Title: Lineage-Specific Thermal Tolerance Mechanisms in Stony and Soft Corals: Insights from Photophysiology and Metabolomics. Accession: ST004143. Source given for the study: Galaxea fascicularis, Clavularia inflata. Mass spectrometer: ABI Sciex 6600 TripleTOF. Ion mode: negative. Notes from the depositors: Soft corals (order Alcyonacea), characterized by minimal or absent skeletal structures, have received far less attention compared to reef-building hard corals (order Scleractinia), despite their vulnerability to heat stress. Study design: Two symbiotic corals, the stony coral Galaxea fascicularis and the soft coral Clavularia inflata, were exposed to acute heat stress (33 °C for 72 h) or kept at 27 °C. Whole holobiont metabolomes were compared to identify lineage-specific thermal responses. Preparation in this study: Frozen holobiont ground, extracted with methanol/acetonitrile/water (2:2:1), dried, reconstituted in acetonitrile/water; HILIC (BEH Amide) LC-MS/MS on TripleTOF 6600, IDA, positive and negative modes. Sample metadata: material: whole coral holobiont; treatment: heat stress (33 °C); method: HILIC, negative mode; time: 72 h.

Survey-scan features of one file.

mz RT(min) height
523.2535 0.88 6.3e3
203.0560 0.88 6.2e3
285.0461 0.88 6.2e3
242.0505 0.88 5.6e3
549.2652 0.88 5.5e3
129.0192 0.88 5.4e3
775.5312 0.88 5.1e3
221.1177 0.88 5.0e3
292.1991 0.88 5.0e3
292.1230 0.88 4.6e3
237.1124 0.88 4.2e3
221.0660 0.88 4.2e3
253.0949 0.88 4.2e3
377.1545 0.88 4.0e3
355.0713 0.90 2.1e4
799.5299 0.90 1.9e4
440.2447 0.90 1.7e4
816.5699 0.90 1.6e4
1180.8690 0.90 1.6e4
923.5698 0.90 1.3e4
435.2717 0.90 1.2e4
804.6044 0.90 9.9e3
327.2895 0.90 7.9e3
896.6358 0.90 7.3e3
777.5581 0.90 6.5e3
251.0512 0.90 6.2e3
754.4982 0.90 5.9e3
753.4924 0.90 5.8e3
482.2610 0.90 5.3e3
433.2698 0.90 5.0e3
229.1958 0.91 3.2e4
293.1760 0.91 3.1e4
411.9786 0.91 2.8e4
619.3309 0.91 2.6e4
849.5655 0.91 2.4e4
379.2473 0.91 2.3e4
593.3521 0.91 1.6e4
321.2419 0.91 1.5e4
175.1482 0.91 1.2e4
290.1836 0.91 1.2e4
462.2967 0.91 5.9e3
376.2164 0.91 4.4e3
392.1485 0.91 3.5e3
415.1808 0.92 8.8e3
493.2140 0.93 2.5e4
495.2130 0.93 2.2e4
171.1389 0.93 1.2e4
429.2544 0.93 8.7e3
772.4989 0.93 3.3e3
331.1911 0.94 2.2e4
297.2223 0.94 2.2e4
416.2456 0.94 1.7e4
406.2618 0.94 1.5e4
849.4027 0.94 1.3e4
360.2258 0.94 1.3e4
875.4195 0.94 8.8e3
847.3949 0.94 6.8e3
558.2853 0.94 6.4e3
703.1943 0.94 6.0e3
794.4665 0.94 5.3e3
512.2916 0.94 4.4e3
873.4120 0.94 4.3e3
191.0193 0.94 3.9e3
313.1803 0.94 3.7e3
388.2573 0.94 3.0e3
411.2371 0.95 2.7e4
845.4931 0.95 2.7e4
417.1458 0.95 2.5e4
273.2218 0.95 2.3e4
843.4967 0.95 1.8e4
829.5991 0.95 1.3e4
271.2065 0.95 1.1e4
439.1434 0.95 1.1e4
780.5806 0.95 9.3e3
834.4620 0.95 8.2e3
299.2014 0.95 8.0e3
247.1340 0.95 5.9e3
792.4641 0.95 5.5e3
701.1960 0.95 5.0e3
804.5402 0.95 4.2e3
619.2302 0.95 4.2e3
353.2332 0.95 3.7e3
169.8495 0.95 3.5e3
881.3913 0.95 3.1e3
458.1634 0.95 2.4e3
491.1635 0.96 3.2e4
1040.4846 0.96 3.0e4
844.4882 0.96 2.3e4
989.4762 0.96 1.4e4
338.2411 0.96 1.0e4
776.5290 0.96 8.6e3
872.5112 0.96 7.9e3
1009.4513 0.96 7.4e3
879.5551 0.96 7.1e3
814.5483 0.96 6.6e3
263.1646 0.96 5.1e3
605.2727 0.96 4.9e3
916.5476 0.96 4.8e3
238.9050 0.96 4.4e3
222.9290 0.96 2.4e3
778.5379 0.97 2.4e4
804.4409 0.97 1.2e4
802.4352 0.97 9.7e3
157.1228 0.97 8.2e3
776.5213 0.97 7.2e3
889.5526 0.97 6.8e3
403.2602 0.97 6.6e3
218.0456 0.97 5.3e3
369.2618 0.97 5.2e3
617.2316 0.97 4.4e3
830.4713 0.98 1.2e4
413.1302 0.98 1.1e4
824.5099 0.98 8.6e3
987.4633 0.98 7.1e3
1036.4737 0.98 7.0e3
465.1894 0.98 5.9e3
299.2589 0.98 5.9e3
80.6666 0.98 4.5e3
78.6748 0.98 4.4e3
826.4211 0.98 4.2e3
822.4999 0.98 3.0e3
475.1656 0.99 2.3e4
286.9590 0.99 1.9e4
284.9610 0.99 1.7e4
778.5524 0.99 8.5e3
433.1387 0.99 8.2e3
822.4878 0.99 5.2e3
810.4667 0.99 4.5e3
918.5411 0.99 4.3e3
820.4783 0.99 4.0e3
547.0707 0.99 3.7e3
442.1571 0.99 3.2e3
509.1313 0.99 3.1e3
274.8226 0.99 2.8e3
177.8692 0.99 2.7e3
874.5286 1.00 2.7e4
262.7376 1.00 1.7e4
180.8265 1.00 1.2e4
838.4886 1.00 8.9e3
834.4945 1.00 6.6e3
1010.4531 1.00 4.9e3
805.4443 1.00 4.4e3
325.2154 1.00 4.3e3
236.9084 1.00 4.0e3
950.4089 1.00 3.9e3
904.5714 1.00 3.8e3
240.7508 1.00 3.6e3
243.7655 1.00 3.3e3
406.8092 1.00 3.1e3
479.1166 1.00 2.6e3
276.8196 1.00 2.5e3
242.8326 1.00 2.5e3
461.1124 1.00 2.4e3
291.1958 1.01 3.5e4
182.8240 1.01 2.9e4
264.7359 1.01 2.2e4
178.8435 1.01 1.7e4
184.8221 1.01 1.6e4
1035.4642 1.01 1.4e4
160.8422 1.01 1.2e4
278.7156 1.01 9.4e3
280.7137 1.01 8.9e3
571.2360 1.01 7.5e3
266.7342 1.01 7.4e3
408.8068 1.01 6.1e3
185.0124 1.01 5.6e3
572.3172 1.01 5.0e3
162.8402 1.01 4.7e3
812.4677 1.01 4.0e3
238.7530 1.01 3.8e3
236.9062 1.01 3.6e3
276.7180 1.01 3.6e3
525.1306 1.01 3.3e3
81.3649 1.01 3.1e3
79.3613 1.01 2.8e3
460.1525 1.01 2.6e3
320.1545 1.01 2.5e3
890.5633 1.02 3.5e4
687.1076 1.02 2.3e4
826.5167 1.02 6.8e3
490.1706 1.02 6.1e3
569.2254 1.02 4.2e3
825.5127 1.02 3.9e3
245.8067 1.02 3.3e3
659.1874 1.02 2.9e3
657.1883 1.02 2.8e3
282.7106 1.02 2.7e3
878.5514 1.03 2.2e4
888.5517 1.03 1.5e4
1041.4901 1.03 1.4e4
431.1345 1.03 1.3e4
991.4815 1.03 8.4e3
260.7396 1.03 6.0e3
257.2278 1.03 5.3e3
844.6093 1.03 4.2e3
1018.5043 1.03 3.6e3
862.5363 1.04 2.8e4
937.5124 1.04 1.0e4
399.1451 1.04 4.0e3
463.2013 1.04 3.9e3
